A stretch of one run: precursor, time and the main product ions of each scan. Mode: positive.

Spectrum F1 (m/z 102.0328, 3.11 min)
strong (>30%): 79.0168 81.0143 84.9584 88.0213 97.0268 99.0239
medium (5-30%): 99.8625

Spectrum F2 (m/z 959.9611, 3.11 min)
strong (>30%): 163.0601 247.0874 325.1079 326.1024 326.1491 332.1325 377.0936 488.1607 568.1669 632.2089 639.2766 650.2204 678.0536 678.8873 697.1378 763.8986 803.3239 959.9653

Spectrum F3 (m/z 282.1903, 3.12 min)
strong (>30%): 85.0996 91.0562 97.0281 101.0581 135.1128 145.0480 163.0626 164.0644 180.0878 183.1743 187.0774 193.1322 205.0354 219.0799 223.0941 247.2374 247.2718 275.1642

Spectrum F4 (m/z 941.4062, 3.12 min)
strong (>30%): 145.0475 163.0601 231.0837 241.0807 271.8960 293.1953 325.1060 326.1132 327.1264 328.0007 351.2507 403.0232 469.0686 487.1773 535.1354 577.1439 627.2302 718.0575

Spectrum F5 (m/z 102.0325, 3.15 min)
strong (>30%): 79.0178 88.0225 97.0249
medium (5-30%): 88.1208

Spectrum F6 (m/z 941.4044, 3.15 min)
strong (>30%): 145.0497 163.0594 293.1966 325.1125 582.4667
medium (5-30%): 97.0290 247.0811 251.0562 325.1452 326.1237 365.1069 437.0452 455.3237 487.1772 488.1867 614.0609 898.2931 926.3160

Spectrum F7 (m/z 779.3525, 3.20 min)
strong (>30%): 145.0495 163.0592 325.1143
medium (5-30%): 83.0218 97.0222 115.0409 127.0372 293.1967 293.2260 294.2107 326.1275 327.1130 455.2656 464.0232 580.9520 625.2701 652.2651 738.0709

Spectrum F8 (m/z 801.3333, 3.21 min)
strong (>30%): 163.0583 801.3269
medium (5-30%): 146.0526 204.0943 256.1184 269.8609 272.7852 325.1088 332.2195 472.0443 494.0069 511.3762 545.2173 547.7222 549.1049 550.2328 601.3391 708.2150

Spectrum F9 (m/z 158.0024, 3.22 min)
strong (>30%): 95.0487 102.0919 107.0068 125.0032 126.0399 135.0434 139.0210
medium (5-30%): 123.0502

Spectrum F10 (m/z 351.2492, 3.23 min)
strong (>30%): 299.0726 301.8570 351.2542
medium (5-30%): 175.1755 210.1164 239.0600 283.0419 294.9305 300.0119 311.1214 331.2128 334.2953

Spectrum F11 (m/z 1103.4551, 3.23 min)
strong (>30%): 97.0300 145.0500 163.0600 164.0669 181.0762 288.9996 325.1195 484.0186 745.5644 756.6737 858.9439 871.2288 871.3403 945.1497
medium (5-30%): 193.0437 205.0667 243.2989 293.1953

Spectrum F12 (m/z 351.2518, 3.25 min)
strong (>30%): 285.1128 329.6590 351.2478
medium (5-30%): 158.9735 188.0958 211.9966 239.1339 240.1926 252.0464 258.0021 271.0542 289.0571 293.1755 312.0269

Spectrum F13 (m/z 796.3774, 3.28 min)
strong (>30%): 85.0263 127.0384 145.0498 162.9079 163.0596 181.0656 272.0502 293.1921 325.1115 339.7077 405.0294 418.1165 487.1801 545.1570 566.7985 567.1157 732.9707 736.4464

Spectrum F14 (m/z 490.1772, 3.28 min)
strong (>30%): 85.0282 158.9886 177.0488 188.0277 195.0211 240.0479 246.0636 263.0529 265.0428 272.0601 279.0329 279.0827 302.1232 344.0820 367.0852 473.2805 476.9769 490.1772

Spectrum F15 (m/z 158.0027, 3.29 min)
strong (>30%): 97.9891 106.9904 108.9901 116.9766 117.0002 119.9126 125.0008 129.0223 134.0082 139.0229 141.0874 147.0297 152.9949 158.0011
medium (5-30%): 87.1030 100.8663

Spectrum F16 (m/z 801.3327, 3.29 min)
strong (>30%): 191.0162 211.0165 229.8885 231.0474 239.8999 247.0281 259.0442 365.0881 477.2339 576.1414 648.2043 656.7100 746.2650 801.3317
medium (5-30%): 187.0149 223.0347 349.0633 467.1245

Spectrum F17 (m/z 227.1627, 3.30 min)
strong (>30%): 97.0653 105.0335 122.0928 123.0480 123.0789 135.1180 145.9253 149.0567 170.0641 177.1228 178.1057 185.9724 187.0257 188.0739 195.1389 203.0617 204.9699 209.1483

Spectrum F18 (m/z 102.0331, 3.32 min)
strong (>30%): 78.9749 79.0180 88.0243 89.0283 97.0261
medium (5-30%): 100.0553

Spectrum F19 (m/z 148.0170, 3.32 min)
strong (>30%): 111.0063 120.0236 120.0475 124.0535 127.0338 129.9611 130.0097 148.0172

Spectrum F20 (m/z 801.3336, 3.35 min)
strong (>30%): 247.0406 289.0504 326.1097 349.0719 419.1944 441.1405 542.6534 602.8124 685.1644 720.4890 801.3392
medium (5-30%): 163.0576 279.0461 465.1031 490.1615 639.3321 685.5287 798.3340

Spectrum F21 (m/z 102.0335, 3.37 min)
strong (>30%): 79.0177 88.0228 97.0300
medium (5-30%): 84.9603

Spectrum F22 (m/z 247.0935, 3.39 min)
strong (>30%): 247.0927
medium (5-30%): 161.0582 179.1232 202.0940 205.0125 205.1337 206.1243 207.1243 221.0439 231.1410
weak (<5%): 95.0428 169.0519 205.8274 208.1040 208.2130 213.1414 229.2137 243.9008

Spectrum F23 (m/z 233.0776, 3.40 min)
strong (>30%): 233.0783
medium (5-30%): 95.0506 113.0960 148.0196 158.9985 169.0286 169.9448 192.0423 192.1030 196.0551 197.0054 209.0199 211.0106 214.0742 217.1011 222.0856 223.1296

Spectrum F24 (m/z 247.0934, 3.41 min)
strong (>30%): 247.0934
medium (5-30%): 105.0009 105.0661 133.0823 161.0633 162.0589 178.1243 183.0290 193.0631 200.1318 202.0856 205.1381 206.1128 206.1357 223.1505 229.0693 229.2168 244.0238

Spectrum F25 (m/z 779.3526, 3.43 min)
strong (>30%): 145.0492 163.0590 293.1947 325.1109
medium (5-30%): 85.0281 97.0284 109.0254 127.0377 128.0406 147.0562 164.0623 295.1970 326.1140 327.1233 455.2389 487.1669 629.2732 639.4224

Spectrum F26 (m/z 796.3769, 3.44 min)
strong (>30%): 85.0270 127.0354 145.0499 163.0637 230.1176 272.0698 289.0930 293.1953 325.1142 325.1554 360.8953 406.1423 455.2318 478.1193 536.0833 567.1770 583.1870 796.3859

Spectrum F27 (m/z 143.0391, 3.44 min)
strong (>30%): 84.9603 99.0200 102.0131 120.0232 125.9875 143.0405
medium (5-30%): 97.0634 107.0891

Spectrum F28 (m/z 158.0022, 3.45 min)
strong (>30%): 106.9918 116.9753 125.0023 139.0161 157.9997
medium (5-30%): 95.0506 96.9400 115.0559 116.0003 117.9764 125.0386 135.0458

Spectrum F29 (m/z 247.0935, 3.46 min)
strong (>30%): 247.0932
medium (5-30%): 186.9926 193.0383 202.0800 221.0323 226.0226 228.0475 228.1977 242.9085 244.9547

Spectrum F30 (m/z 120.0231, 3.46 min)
strong (>30%): 97.0066 120.0230
medium (5-30%): 84.9585 84.9713 97.0536 102.0134

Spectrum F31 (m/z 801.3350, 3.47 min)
strong (>30%): 641.2768 798.8292 801.3369
medium (5-30%): 213.0313 265.0589 271.0314 272.0732 477.2304 478.2455 479.2253 580.5161 600.7104 640.2706 641.4148 671.1854 673.0624 673.1758 798.2985

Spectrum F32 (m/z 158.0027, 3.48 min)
strong (>30%): 95.0488 97.9901 106.9143 106.9918 116.0025 116.9785 117.9829 125.0028 126.0450 128.9502 129.0156 135.0436 139.0183
medium (5-30%): 84.1195

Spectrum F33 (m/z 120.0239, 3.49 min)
strong (>30%): 102.0136 120.0230
medium (5-30%): 78.9944 84.9549

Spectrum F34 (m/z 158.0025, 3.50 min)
strong (>30%): 95.0480 97.0027 134.0450 158.0015
medium (5-30%): 106.9863 113.0960 116.0003 116.9702 125.0052 143.0149

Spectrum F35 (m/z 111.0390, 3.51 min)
strong (>30%): 77.9957 87.0018 88.0332 97.0275 99.0121 100.0116 102.0357 109.0172
medium (5-30%): 91.0202

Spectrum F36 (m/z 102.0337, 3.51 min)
strong (>30%): 79.0174 84.9604 88.0246 97.0281

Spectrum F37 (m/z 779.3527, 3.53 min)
strong (>30%): 145.0499 163.0609 293.1969 325.1123
medium (5-30%): 85.0271 127.0390 135.0874 146.0557 207.0701 241.0715 293.2566 301.0493 325.0263 326.1169 343.1364 348.0834 414.1501 487.1573

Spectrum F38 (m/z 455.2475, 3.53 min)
strong (>30%): 85.0245 145.0482 163.0606 325.1105
medium (5-30%): 99.0411 104.1227 162.9560 243.0262 243.1750 266.1799 276.1147 284.2037 289.0706 321.1991 325.0442 337.1256 412.2871 438.2348

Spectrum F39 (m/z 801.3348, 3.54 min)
strong (>30%): 801.3357
medium (5-30%): 85.0281 146.0526 163.0626 191.0327 195.0266 220.0491 295.0432 297.0477 327.1551 337.0891 349.0642 425.1116 442.1221 458.0897 544.1593 634.7107 673.2014

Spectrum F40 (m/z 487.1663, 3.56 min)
strong (>30%): 97.0320 127.0406 145.0505 163.0562 191.0437 263.0608 267.0303 298.2447 325.1089 337.1365 417.2711 461.2096
medium (5-30%): 161.0229 173.0795 239.0508 284.0362 344.0818 428.1555

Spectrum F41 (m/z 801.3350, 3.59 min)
strong (>30%): 801.3347
medium (5-30%): 161.0153 235.0107 263.0527 265.0653 325.1179 344.0848 347.1013 428.1349 477.2284 490.1732 567.2147 639.2842 641.3088 686.1740 699.1442 798.3206 799.3249

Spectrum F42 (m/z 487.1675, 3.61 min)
strong (>30%): 87.0418 91.0391 102.0658 127.0410 145.0480 157.0244 161.0255 163.0552 169.0468 193.0244 225.0075 245.0573 263.0463 264.0629 325.1087 400.9984 443.2584 449.2864

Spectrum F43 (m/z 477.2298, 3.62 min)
strong (>30%): 477.2316
medium (5-30%): 474.2281 474.7237 475.2273
weak (<5%): 146.0598 165.0647 187.0240 219.0153 247.0413 247.1010 247.1281 255.0283 311.2198 315.1790 328.1268 349.0715 349.1577 439.3093

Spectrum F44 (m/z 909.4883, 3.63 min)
strong (>30%): 145.0484 163.0608 293.1949 325.1155
medium (5-30%): 85.0277 109.0275 115.0409 127.0451 146.0528 241.0685 275.0390 293.9467 294.2005 295.2058 398.9112 455.2500 457.2588 479.1953

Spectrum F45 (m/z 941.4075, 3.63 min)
strong (>30%): 86.0283 127.0428 163.0617 293.1939 325.1136 779.3279
medium (5-30%): 85.0282 163.1084 238.0499 241.0808 328.1196 487.1756 488.1761 552.5015 636.2695 636.7710 674.1975 717.7887

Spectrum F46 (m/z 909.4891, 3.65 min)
strong (>30%): 145.0496 163.0594 293.1952 325.1148
medium (5-30%): 85.0269 97.0284 119.0846 127.0405 164.0631 165.0628 259.0890 289.0923 294.1960 295.1935 325.1522 455.2517 487.1640 725.2994

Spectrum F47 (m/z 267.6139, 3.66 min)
strong (>30%): 247.1012 256.1083
medium (5-30%): 119.0152 128.0217 140.0220 152.0203 161.0178 163.0195 169.0235 170.0275 170.9943 182.9914 189.0075 202.0149 211.0945 219.0185 247.2562 253.1776

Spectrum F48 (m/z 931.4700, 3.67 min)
strong (>30%): 477.2301 478.2322
medium (5-30%): 279.0374 393.1962 474.2226 474.7275 479.2381 701.8329
weak (<5%): 171.0299 227.0398 235.0260 256.1075 328.1286 388.1606 473.2806 475.2198 701.2853 702.8340

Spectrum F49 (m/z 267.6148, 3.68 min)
strong (>30%): 158.0299 158.9935 161.0456 169.0183 181.0415 207.1244 219.0177 247.1044 247.7410 249.0946 256.1080 261.0263
medium (5-30%): 143.0006 182.0325 239.0201 249.0287 257.0992 265.1156

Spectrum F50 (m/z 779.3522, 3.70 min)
strong (>30%): 145.0499 163.0609 325.1134
medium (5-30%): 97.0262 127.0402 127.0585 187.0938 236.9317 241.0777 253.0669 289.0959 293.1946 328.1252 343.1128 474.7044 478.2976 487.1579 555.2432

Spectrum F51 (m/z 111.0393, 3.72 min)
strong (>30%): 77.9992 88.0201 99.0103 99.1269 111.0420

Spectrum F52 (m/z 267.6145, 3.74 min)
strong (>30%): 247.0968 256.1053 265.1095
medium (5-30%): 85.0263 111.1174 124.9874 146.0214 160.0154 162.0329 170.9940 181.0441 201.0040 224.0215 247.2625 251.8412 253.7156 257.0833 258.1777

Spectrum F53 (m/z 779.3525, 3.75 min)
strong (>30%): 145.0487 163.0590 325.1137
medium (5-30%): 97.0285 127.0394 147.0562 244.0220 290.0855 293.1948 326.1175 327.1731 328.1305 369.0225 455.2475 477.2267 555.2451 555.7440 631.1496

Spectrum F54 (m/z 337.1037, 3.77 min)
strong (>30%): 142.9411 157.0791 199.0224 231.0835 263.0977 295.0260 317.0934 337.1068
medium (5-30%): 198.9635 233.0490 237.0141 257.1501 300.0910 301.0044 302.0158 319.2768 331.2598 335.2082

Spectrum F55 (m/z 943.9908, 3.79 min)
strong (>30%): 293.2021 325.1158 467.7476 477.2371 707.2733 943.9833
medium (5-30%): 145.0452 249.1196 332.1360 355.1961 355.2299 409.1646 464.3314 475.9611 655.1874 680.2086 683.6921 782.2438

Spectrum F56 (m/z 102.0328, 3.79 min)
strong (>30%): 79.0162 85.0703 88.0231 91.0220 97.0285 99.9003
medium (5-30%): 99.1110

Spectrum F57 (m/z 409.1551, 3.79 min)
strong (>30%): 101.0573 169.0441 183.1043 200.0433 224.9981 263.0591 280.1928 318.1316 328.1287 347.1604 348.2206 409.1548
medium (5-30%): 157.0069 188.8517 203.0702 341.2702 371.1718 406.0259

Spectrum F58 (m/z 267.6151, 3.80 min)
strong (>30%): 165.0896 169.0260 225.9717 247.0997 256.1053 265.1088
medium (5-30%): 97.0241 105.0335 143.0006 149.0288 153.1277 168.0891 171.1365 191.0326 201.0078 209.0285 219.0093 226.1032

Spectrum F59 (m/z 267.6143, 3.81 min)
strong (>30%): 85.0318 161.0238 256.1097
medium (5-30%): 98.9725 113.9666 140.9964 160.0254 170.0303 174.9914 175.0966 181.1591 182.9913 209.0486 246.0946 247.0748 247.1012 252.3115 256.0387

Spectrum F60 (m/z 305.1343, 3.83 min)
strong (>30%): 305.1374
medium (5-30%): 81.0751 107.0726 109.0628 119.0368 161.0304 169.0209 208.1327 211.1117 229.1341 256.0992 263.0365 265.1332 281.0554 281.0920
weak (<5%): 219.0828 257.1438

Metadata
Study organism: Homo sapiens
MS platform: maXis
Material: personal beauty product
Method: UPLC-Q-TOF maXis positive mode
Title: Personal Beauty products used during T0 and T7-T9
